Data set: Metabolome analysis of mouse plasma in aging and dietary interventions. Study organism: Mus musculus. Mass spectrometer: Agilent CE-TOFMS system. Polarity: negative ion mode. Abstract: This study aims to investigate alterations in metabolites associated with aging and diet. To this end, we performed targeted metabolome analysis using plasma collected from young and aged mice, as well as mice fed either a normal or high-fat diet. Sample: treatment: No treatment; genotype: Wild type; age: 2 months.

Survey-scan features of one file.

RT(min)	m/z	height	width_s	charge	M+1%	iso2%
14.23	118.666	1.7e3	9	-	-	-
14.24	58.971	4.2e3	5	-	-	-
14.24	65.997	1.6e3	4	-	-	-
14.24	92.637	1.5e3	6	-	-	-
14.25	180.087	1.4e3	591	-	-	-
14.27	120.357	4.6e3	9	-	-	-
14.27	120.913	2.4e3	6	-	-	-
14.27	118.964	1.8e3	11	-	-	-
14.30	61.600	1.6e3	5	-	-	-
14.31	120.945	2.4e3	7	-	-	-
14.31	61.869	1.5e3	7	-	-	-
14.33	120.561	3.7e3	6	-	-	-
14.33	115.038	2.6e3	9	-	-	-
14.33	106.021	1.8e3	7	-	-	-
14.33	682.026	1.5e3	32	-	-	-
14.34	120.172	7.0e3	11	-	-	-
14.34	60.184	6.6e3	7	-	-	-
14.34	94.016	4.9e3	37	-	-	-
14.34	61.668	1.6e3	8	-	-	-
14.37	61.700	1.6e3	4	-	-	-
14.37	61.641	1.6e3	6	-	-	-
14.38	58.731	4.0e3	5	-	-	-
14.38	60.958	2.5e3	5	-	-	-
14.38	123.993	1.8e3	17	-	-	-
14.39	121.419	1.9e3	8	-	-	-
14.40	58.941	4.7e3	4	-	-	-
14.40	118.160	2.0e3	4	-	-	-
14.40	118.204	2.0e3	6	-	-	-
14.41	60.305	5.3e3	5	-	-	-
14.41	60.437	4.2e3	7	-	-	-
14.41	60.690	3.2e3	5	-	-	-
14.42	60.184	6.8e3	3	-	-	-
14.43	60.672	3.1e3	7	-	-	-
14.44	118.970	1.6e3	8	-	-	-
14.47	60.166	7.1e3	9	-	-	-
14.47	118.135	1.9e3	4	-	-	-
14.47	92.582	1.7e3	4	-	-	-
14.47	118.615	1.7e3	5	-	-	-
14.48	120.293	5.2e3	7	-	-	-
14.49	120.778	2.8e3	5	-	-	-
14.50	118.793	1.6e3	6	-	-	-
14.51	58.775	4.3e3	9	-	-	-
14.51	188.984	3.1e3	11	-	-	-
14.51	118.933	1.7e3	5	-	-	-
14.52	60.251	5.8e3	5	-	-	-
14.52	58.900	4.1e3	4	-	-	-
14.52	58.918	4.0e3	4	-	-	-
14.52	61.454	1.9e3	11	-	-	-
14.53	61.819	1.4e3	3	-	-	-
14.53	121.912	1.4e3	8	-	-	-
14.54	61.549	1.7e3	3	-	-	-
14.56	92.336	3.3e3	4	-	-	-
14.57	61.153	2.5e3	9	-	-	-
14.58	92.224	4.3e3	7	-	-	-
14.58	58.686	4.1e3	3	-	-	-
14.58	121.425	1.9e3	7	-	-	-
14.58	61.477	1.9e3	5	-	-	-
14.58	124.030	1.9e3	6	-	-	-
14.60	58.941	4.5e3	5	-	-	-
14.61	92.402	2.6e3	5	-	-	-
14.61	58.447	1.4e3	9	-	-	-
14.62	120.172	7.1e3	9	-	-	-
14.63	60.414	4.5e3	4	-	-	-
14.63	89.027	2.8e3	45	-	-	-
14.63	60.794	2.8e3	9	-	-	-
14.64	92.447	2.4e3	9	-	-	-
14.64	66.002	1.3e3	10	-	-	-
14.66	119.865	8.1e3	5	-	-	-
14.66	60.148	7.3e3	11	-	-	-
14.66	60.184	6.7e3	10	-	-	-
14.66	61.399	1.9e3	6	-	-	-
14.67	120.338	4.7e3	5	-	-	-
14.68	164.055	1.9e3	203	-	-	-
14.68	61.920	1.3e3	7	-	-	-
14.69	120.382	4.5e3	7	-	-	-
14.69	60.817	2.7e3	4	-	-	-
14.70	61.902	1.4e3	6	-	-	-
14.71	61.125	2.7e3	5	-	-	-
14.71	118.444	2.1e3	6	-	-	-
14.71	118.084	1.9e3	4	-	-	-
14.71	118.602	1.9e3	6	-	-	-
14.71	294.988	1.5e3	5	-	-	-
14.73	61.509	1.7e3	7	-	-	-
14.74	94.017	4.9e3	34	-	-	-
14.74	58.971	4.4e3	6	-	-	-
14.74	61.527	1.7e3	7	-	-	-
14.77	60.428	4.4e3	5	-	-	-
14.77	118.210	2.0e3	7	-	-	-
14.77	294.981	1.8e3	46	-	-	-
14.78	123.992	1.9e3	23	-	-	-
14.78	121.495	1.8e3	5	-	-	-
14.78	121.829	1.4e3	7	-	-	-
14.79	120.172	7.0e3	5	-	-	-
14.79	58.664	4.0e3	5	-	-	-
14.79	120.644	3.2e3	5	-	-	-
14.79	61.399	2.1e3	9	-	-	-
14.80	61.171	2.2e3	4	-	-	-
14.80	682.026	1.7e3	43	-	-	-
14.81	92.291	3.6e3	6	-	-	-
14.81	61.089	3.2e3	3	-	-	-
14.81	62.029	2.4e3	6	-	-	-
14.82	120.676	3.2e3	7	-	-	-
14.83	60.351	5.1e3	6	-	-	-
14.83	92.313	3.5e3	10	-	-	-
14.83	121.297	2.1e3	4	-	-	-
14.83	124.035	2.0e3	19	-	-	-
14.83	118.704	1.7e3	9	-	-	-
14.83	61.856	1.5e3	4	-	-	-
14.83	92.727	1.4e3	5	-	-	-
14.84	61.673	1.6e3	4	-	-	-
14.84	92.750	1.3e3	4	-	-	-
14.86	92.492	2.2e3	5	-	-	-
14.86	118.628	1.7e3	5	-	-	-
14.86	92.609	1.7e3	9	-	-	-
14.86	121.701	1.5e3	9	-	-	-
14.86	72.996	1.4e3	5	-	-	-
14.87	60.708	3.2e3	8	-	-	-
14.87	120.663	3.1e3	6	-	-	-
14.87	121.572	1.6e3	9	-	-	-
14.88	60.744	3.1e3	3	-	-	-
14.88	61.646	1.8e3	6	-	-	-
14.89	103.040	2.9e3	12	-	-	-
14.89	118.015	1.7e3	4	-	-	-
14.89	121.765	1.4e3	7	-	-	-
14.90	60.613	3.3e3	5	-	-	-
14.90	65.998	1.6e3	33	-	-	-
14.91	60.184	6.9e3	15	-	-	-
14.91	121.380	1.9e3	6	-	-	-
14.91	152.059	1.6e3	27	-	-	-
14.92	60.663	3.3e3	5	-	-	-
14.92	61.805	1.4e3	6	-	-	-
14.94	59.922	7.9e3	6	-	-	-
14.94	60.681	3.2e3	10	-	-	-
14.94	92.525	2.0e3	6	-	-	-
14.94	121.425	1.8e3	7	-	-	-
14.96	94.991	2.1e3	23	-	-	-
14.96	118.279	2.0e3	4	-	-	-
14.97	62.030	2.4e3	5	-	-	-
14.97	61.239	2.1e3	7	-	-	-
14.98	60.509	4.0e3	7	-	-	-
14.98	122.041	2.7e3	7	-	-	-
14.98	61.117	2.7e3	12	-	-	-
14.98	117.958	1.5e3	7	-	-	-
14.99	60.166	6.9e3	23	-	-	-
14.99	58.941	4.5e3	8	-	-	-
14.99	121.143	2.6e3	5	-	-	-
15.00	94.015	4.7e3	5	-	-	-
15.00	92.313	3.6e3	11	-	-	-
15.00	194.988	2.1e3	17	-	-	-
15.00	92.519	2.1e3	7	-	-	-
15.00	61.522	1.7e3	7	-	-	-
15.00	92.615	1.7e3	11	-	-	-
15.01	120.325	4.8e3	5	-	-	-
15.02	118.933	1.7e3	5	-	-	-
15.03	121.181	2.4e3	13	-	-	-
15.03	118.286	1.9e3	7	-	-	-
15.03	61.773	1.5e3	5	-	-	-
15.06	120.606	3.4e3	5	-	-	-
15.06	116.037	1.4e3	11	-	-	-
15.07	121.284	2.2e3	9	-	-	-
15.07	61.682	1.4e3	3	-	-	-
15.08	124.035	2.1e3	7	-	-	-
15.08	121.354	1.9e3	7	-	-	-
15.08	106.021	1.8e3	16	-	-	-
15.10	129.053	6.3e3	9	-	-	-
15.12	120.446	4.1e3	5	-	-	-
15.12	61.728	1.5e3	6	-	-	-
15.12	121.662	1.5e3	4	-	-	-
15.13	128.035	5.3e3	10	-	-	-
15.13	120.887	2.6e3	5	-	-	-
15.13	62.121	1.4e3	11	-	-	-
15.15	60.184	6.8e3	5	-	-	-
15.15	60.509	3.9e3	7	-	-	-
15.16	120.172	7.0e3	7	-	-	-
15.16	60.618	3.4e3	5	-	-	-
15.16	124.039	1.9e3	3	-	-	-
15.17	61.089	3.2e3	11	-	-	-
15.17	122.041	2.7e3	5	-	-	-
15.17	60.926	2.5e3	6	-	-	-
15.18	58.936	4.5e3	5	-	-	-
15.19	59.895	8.3e3	7	-	-	-
15.19	60.251	5.9e3	6	-	-	-
15.19	60.853	2.8e3	7	-	-	-
15.20	60.409	4.5e3	3	-	-	-
15.20	131.036	1.7e3	11	-	-	-
15.20	294.981	1.6e3	45	-	-	-
15.20	121.829	1.3e3	4	-	-	-
15.21	212.001	6.8e3	11	1	12	-
15.21	60.935	2.5e3	7	-	-	-
15.21	118.628	1.8e3	7	-	-	-
15.21	61.682	1.5e3	5	-	-	-
15.22	59.954	7.3e3	7	-	-	-
15.22	61.426	2.0e3	4	-	-	-
15.22	72.995	1.5e3	57	-	-	-
15.22	66.001	1.4e3	4	-	-	-
15.23	150.047	1.8e3	92	-	-	-
15.25	92.335	3.5e3	6	-	-	-
15.25	118.160	1.8e3	7	-	-	-
15.26	61.700	1.4e3	7	-	-	-
15.27	92.548	1.8e3	7	-	-	-
15.28	120.868	2.5e3	5	-	-	-
15.28	194.988	2.2e3	13	-	-	-
15.28	152.059	1.6e3	47	-	-	-
15.29	94.015	4.7e3	9	-	-	-
15.30	120.996	2.5e3	4	-	-	-
15.30	144.995	2.1e3	192	-	-	-
15.31	89.024	2.2e3	9	-	-	-
15.31	96.969	1.8e3	9	-	-	-
15.33	121.874	1.4e3	4	-	-	-
15.35	61.217	2.3e3	7	-	-	-
15.35	150.047	1.9e3	38	-	-	-
15.37	60.609	3.7e3	10	-	-	-
15.37	60.658	3.2e3	10	-	-	-
15.38	59.922	8.0e3	5	-	-	-
15.38	61.093	3.1e3	12	-	-	-
15.38	61.299	1.9e3	7	-	-	-
15.39	61.600	1.6e3	3	-	-	-
15.39	122.086	1.3e3	4	-	-	-
15.40	77.021	1.6e3	8	-	-	-
15.40	121.880	1.4e3	7	-	-	-
15.42	60.147	7.2e3	3	-	-	-
15.42	60.184	6.8e3	19	-	-	-
15.42	92.313	3.3e3	17	-	-	-
15.43	60.166	7.0e3	10	-	-	-
15.45	118.855	1.7e3	8	-	-	-
15.45	61.728	1.5e3	5	-	-	-
15.46	62.024	2.5e3	6	-	-	-
15.46	121.182	2.4e3	6	-	-	-
15.47	92.161	5.8e3	4	-	-	-
15.47	61.208	2.2e3	5	-	-	-
15.47	61.422	1.9e3	7	-	-	-
15.47	118.983	1.6e3	5	-	-	-
15.48	60.790	3.0e3	7	-	-	-
15.48	123.993	2.1e3	11	-	-	-
15.48	89.027	1.9e3	25	-	-	-
15.49	58.829	4.2e3	6	-	-	-
15.49	118.400	1.9e3	5	-	-	-
15.49	118.640	1.7e3	8	-	-	-
15.50	60.744	3.0e3	10	-	-	-
15.50	121.431	1.9e3	5	-	-	-
15.50	121.920	1.4e3	4	-	-	-
15.51	120.274	5.4e3	11	-	-	-
15.51	58.971	4.3e3	5	-	-	-
15.51	60.858	2.7e3	8	-	-	-
15.51	194.988	2.2e3	16	-	-	-
15.51	118.603	1.7e3	6	-	-	-
15.51	121.707	1.5e3	7	-	-	-
15.52	58.941	4.5e3	6	-	-	-
15.52	61.454	1.8e3	6	-	-	-
15.53	94.015	4.5e3	5	-	-	-
15.53	92.291	3.4e3	4	-	-	-
15.53	61.271	2.2e3	7	-	-	-
15.55	135.032	5.8e3	11	-	-	-
15.55	92.369	3.0e3	5	-	-	-
15.55	94.991	1.7e3	7	-	-	-
15.56	60.908	2.6e3	5	-	-	-
15.56	106.025	1.7e3	9	-	-	-
15.56	61.732	1.6e3	5	-	-	-
15.58	118.678	1.7e3	7	-	-	-
15.58	121.534	1.6e3	9	-	-	-
15.59	60.862	2.7e3	4	-	-	-
15.59	117.933	1.4e3	5	-	-	-
15.61	60.595	3.6e3	5	-	-	-
15.62	60.333	5.2e3	7	-	-	-
15.62	58.793	4.1e3	7	-	-	-
15.62	65.996	1.5e3	5	-	-	-
15.65	58.864	4.2e3	6	-	-	-
15.66	61.636	1.6e3	5	-	-	-
15.67	58.941	4.5e3	5	-	-	-
15.67	92.402	2.5e3	3	-	-	-
15.67	118.684	1.7e3	5	-	-	-
15.67	94.996	1.6e3	11	-	-	-
15.67	61.678	1.6e3	4	-	-	-
15.68	94.017	4.5e3	34	-	-	-
15.68	123.993	1.8e3	6	-	-	-
15.69	60.917	2.5e3	4	-	-	-
15.69	61.417	1.7e3	6	-	-	-
15.70	61.089	3.1e3	7	-	-	-
15.70	117.055	1.9e3	20	-	-	-
15.71	58.937	4.7e3	5	-	-	-
15.71	60.545	3.6e3	6	-	-	-
15.71	92.268	3.6e3	6	-	-	-
15.71	60.808	2.8e3	3	-	-	-
15.71	61.901	1.4e3	5	-	-	-
15.72	58.731	4.2e3	9	-	-	-
15.72	60.654	3.4e3	5	-	-	-
15.72	120.657	3.4e3	5	-	-	-
15.72	118.564	1.9e3	7	-	-	-
15.74	121.373	1.9e3	5	-	-	-
15.74	118.022	1.8e3	5	-	-	-
15.75	58.686	3.9e3	6	-	-	-
15.75	118.932	1.7e3	7	-	-	-
15.76	61.094	3.1e3	8	-	-	-
15.76	120.906	2.5e3	7	-	-	-
15.76	124.035	2.2e3	35	-	-	-
15.76	72.992	1.3e3	11	-	-	-
15.77	60.899	2.6e3	11	-	-	-
15.77	62.031	2.4e3	7	-	-	-
15.78	155.003	1.9e3	744	-	-	-
15.79	119.847	7.7e3	8	-	-	-
15.79	60.202	6.2e3	3	-	-	-
15.79	92.195	5.0e3	7	-	-	-
15.79	60.428	4.4e3	6	-	-	-
15.79	123.989	1.8e3	5	-	-	-
15.79	121.823	1.3e3	5	-	-	-
15.80	118.179	2.0e3	6	-	-	-
15.80	61.454	1.8e3	4	-	-	-
15.80	92.627	1.5e3	7	-	-	-
15.81	92.229	4.3e3	7	-	-	-
15.81	123.993	2.0e3	47	-	-	-
15.81	72.995	1.5e3	17	-	-	-
15.82	120.695	3.3e3	5	-	-	-
15.82	194.988	2.2e3	16	-	-	-
15.84	60.166	6.9e3	7	-	-	-
15.84	92.263	4.0e3	5	-	-	-
15.85	58.713	4.0e3	5	-	-	-
15.85	118.015	1.9e3	6	-	-	-
15.86	58.659	4.1e3	4	-	-	-
15.86	92.324	3.1e3	7	-	-	-
15.86	118.647	1.8e3	9	-	-	-
15.86	61.591	1.6e3	7	-	-	-
15.87	58.941	4.4e3	5	-	-	-
15.87	61.303	2.0e3	3	-	-	-
15.87	118.274	1.9e3	9	-	-	-
15.88	120.319	4.9e3	8	-	-	-
15.88	121.207	2.2e3	5	-	-	-
15.89	60.536	3.7e3	5	-	-	-
15.90	60.355	4.8e3	5	-	-	-
15.90	121.329	1.9e3	7	-	-	-
15.90	61.399	1.9e3	8	-	-	-
15.90	66.000	1.4e3	20	-	-	-
15.91	58.535	2.6e3	9	-	-	-
15.91	121.444	2.0e3	3	-	-	-
15.91	77.024	1.8e3	14	-	-	-
15.92	119.962	6.4e3	7	-	-	-
15.94	62.024	2.4e3	5	-	-	-
15.95	118.697	1.8e3	6	-	-	-
15.96	60.401	4.5e3	7	-	-	-
15.96	118.767	1.6e3	4	-	-	-
15.98	137.047	2.3e3	102	-	-	-
15.99	59.935	7.8e3	7	-	-	-
15.99	120.242	6.0e3	5	-	-	-
15.99	60.550	3.8e3	4	-	-	-
15.99	118.571	1.7e3	5	-	-	-
15.99	121.611	1.6e3	5	-	-	-
16.00	179.020	3.1e3	3	-	-	-
16.00	294.981	1.8e3	40	-	-	-
16.01	92.246	4.3e3	5	-	-	-
16.01	163.027	1.3e3	10	-	-	-
16.02	152.059	1.6e3	9	-	-	-
16.04	61.089	3.3e3	7	-	-	-
16.05	179.015	3.4e3	3	-	-	-
16.05	73.030	1.3e3	66	-	-	-
16.07	120.791	2.8e3	4	-	-	-
16.07	137.043	1.9e3	7	-	-	-
16.08	60.853	2.8e3	4	-	-	-
16.08	89.027	1.8e3	21	-	-	-
16.09	60.166	6.8e3	17	-	-	-
16.09	167.019	3.1e3	10	-	-	-
16.10	60.949	2.6e3	5	-	-	-
16.10	118.678	1.8e3	7	-	-	-
16.10	66.001	1.3e3	6	-	-	-
16.11	120.204	6.1e3	6	-	-	-
16.11	61.582	1.7e3	7	-	-	-
16.12	118.350	1.8e3	5	-	-	-
16.12	118.932	1.8e3	13	-	-	-
16.14	58.882	4.0e3	13	-	-	-
16.14	124.035	1.8e3	9	-	-	-
16.15	77.997	4.7e3	492	-	-	-
16.15	61.326	2.0e3	5	-	-	-
16.16	118.704	1.7e3	7	-	-	-
16.16	152.063	1.7e3	7	-	-	-
16.17	61.290	2.0e3	8	-	-	-
16.18	60.908	2.5e3	5	-	-	-
16.19	120.248	5.7e3	8	-	-	-
16.19	62.027	2.4e3	5	-	-	-
16.19	682.023	1.6e3	57	-	-	-
16.20	141.018	1.4e3	50	-	-	-
16.21	120.964	2.5e3	4	-	-	-
16.21	150.048	1.6e3	27	-	-	-
16.23	60.310	5.3e3	4	-	-	-
16.23	60.762	3.0e3	5	-	-	-
16.23	72.995	1.4e3	27	-	-	-
16.25	94.016	4.8e3	45	-	-	-
16.25	121.714	1.5e3	7	-	-	-
16.26	60.400	4.7e3	6	-	-	-
16.26	94.991	2.0e3	20	-	-	-
16.27	58.766	4.1e3	5	-	-	-
16.28	60.708	3.1e3	5	-	-	-
16.29	60.790	2.9e3	5	-	-	-
16.29	60.889	2.7e3	7	-	-	-
16.29	61.112	2.6e3	4	-	-	-
16.29	75.983	2.2e3	12	-	-	-
16.29	89.027	1.6e3	6	-	-	-
16.29	123.989	1.6e3	6	-	-	-
16.30	146.044	3.2e3	11	1	20	-
16.30	194.988	2.3e3	19	-	-	-
16.31	120.740	3.0e3	5	-	-	-
16.31	121.297	2.2e3	7	-	-	-
16.31	118.361	2.0e3	5	-	-	-
